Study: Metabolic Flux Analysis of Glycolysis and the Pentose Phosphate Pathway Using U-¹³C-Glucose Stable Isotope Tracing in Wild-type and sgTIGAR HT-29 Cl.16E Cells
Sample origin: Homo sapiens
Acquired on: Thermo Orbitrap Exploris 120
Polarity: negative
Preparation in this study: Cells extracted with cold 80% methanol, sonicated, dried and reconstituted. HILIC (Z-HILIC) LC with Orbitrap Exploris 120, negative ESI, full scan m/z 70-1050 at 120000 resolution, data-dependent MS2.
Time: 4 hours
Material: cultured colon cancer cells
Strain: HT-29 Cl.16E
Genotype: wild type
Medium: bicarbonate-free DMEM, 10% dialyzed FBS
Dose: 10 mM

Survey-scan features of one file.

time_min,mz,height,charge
1.60,307.151,2.1e5,-
1.60,201.071,1.7e5,-
1.60,101.061,1.5e6,-
1.60,225.927,1.1e6,-
1.60,571.854,1.0e6,-
1.60,732.039,8.8e5,1
1.60,197.906,6.8e5,-
1.60,656.831,6.7e5,-
1.60,502.850,5.6e5,-
1.60,832.990,5.5e5,1
1.60,417.873,4.4e5,-
1.60,115.921,4.2e5,-
1.60,757.783,4.1e5,-
1.60,688.779,2.8e5,-
1.60,136.892,2.4e5,-
1.60,213.916,2.3e5,-
1.60,162.914,2.1e5,-
1.61,401.899,1.6e6,-
1.61,152.911,1.3e6,-
1.61,161.914,1.3e6,-
1.61,202.079,9.4e5,1
1.61,316.921,7.6e5,-
1.61,587.828,7.1e5,-
1.61,134.895,6.1e5,-
1.61,106.918,4.2e5,-
1.61,195.906,3.1e5,-
1.61,826.787,2.5e5,-
1.61,977.201,2.4e5,1
1.61,210.953,2.2e5,-
1.61,773.757,1.8e5,-
1.61,130.992,1.7e5,-
1.61,247.892,1.2e6,1
1.61,486.876,1.0e6,-
1.61,647.061,9.0e5,1
1.61,901.994,4.8e5,1
1.61,892.224,3.6e5,-
1.61,199.902,3.5e5,-
1.61,241.899,3.3e5,-
1.61,603.802,2.6e5,-
1.61,842.760,2.5e5,-
1.61,933.942,1.8e5,1
1.61,741.809,3.9e5,-
1.61,917.968,3.9e5,-
1.62,332.895,1.9e5,-
1.62,334.978,3.9e5,-
1.63,85.004,3.1e5,-
1.63,217.878,2.2e5,-
1.63,171.885,2.9e5,-
1.63,143.991,2.8e5,-
1.63,134.047,1.8e5,-
1.64,153.067,2.7e5,-
1.67,153.067,4.2e5,1
1.67,238.045,4.3e5,1
1.67,112.052,3.0e5,-
1.68,119.947,2.7e5,-
1.68,153.067,4.1e5,1
1.68,143.991,3.5e5,-
1.69,235.070,3.8e5,1
1.70,112.052,3.2e5,-
1.70,116.929,4.4e5,-
1.72,168.989,4.0e5,-
1.72,143.991,3.8e5,-
1.72,85.004,2.5e5,-
1.74,201.026,5.3e5,-
1.74,168.989,4.1e5,-
1.74,112.052,3.1e5,-
1.74,192.061,1.8e5,-
1.75,143.991,4.2e5,1
1.75,119.947,3.2e5,-
1.76,178.051,2.5e5,-
1.77,112.052,3.0e5,-
1.79,85.004,2.6e5,-
1.82,143.991,4.6e5,-
1.83,168.989,4.2e5,-
1.83,112.052,3.1e5,-
1.83,236.004,2.6e5,1
1.84,85.004,2.5e5,-
1.84,112.052,3.2e5,-
1.85,168.989,3.8e5,-
1.86,136.007,3.9e5,1
1.87,163.018,5.2e5,1
1.87,247.996,1.8e5,-
1.90,163.018,3.4e5,-
1.91,112.052,3.2e5,-
1.92,87.045,2.0e5,-
1.94,85.004,2.9e5,-
1.94,87.045,2.1e5,-
1.95,116.929,3.2e5,-
1.95,117.056,2.2e5,-
1.96,112.052,3.1e5,-
1.97,85.004,2.3e5,-
1.98,143.991,5.4e5,-
1.98,168.989,3.3e5,-
1.98,120.032,1.7e5,-
1.99,85.004,3.9e5,-
1.99,112.052,3.1e5,-
2.02,267.074,2.1e5,1
2.02,143.991,5.8e5,1
2.03,168.989,3.0e5,1
2.04,143.991,5.6e5,-
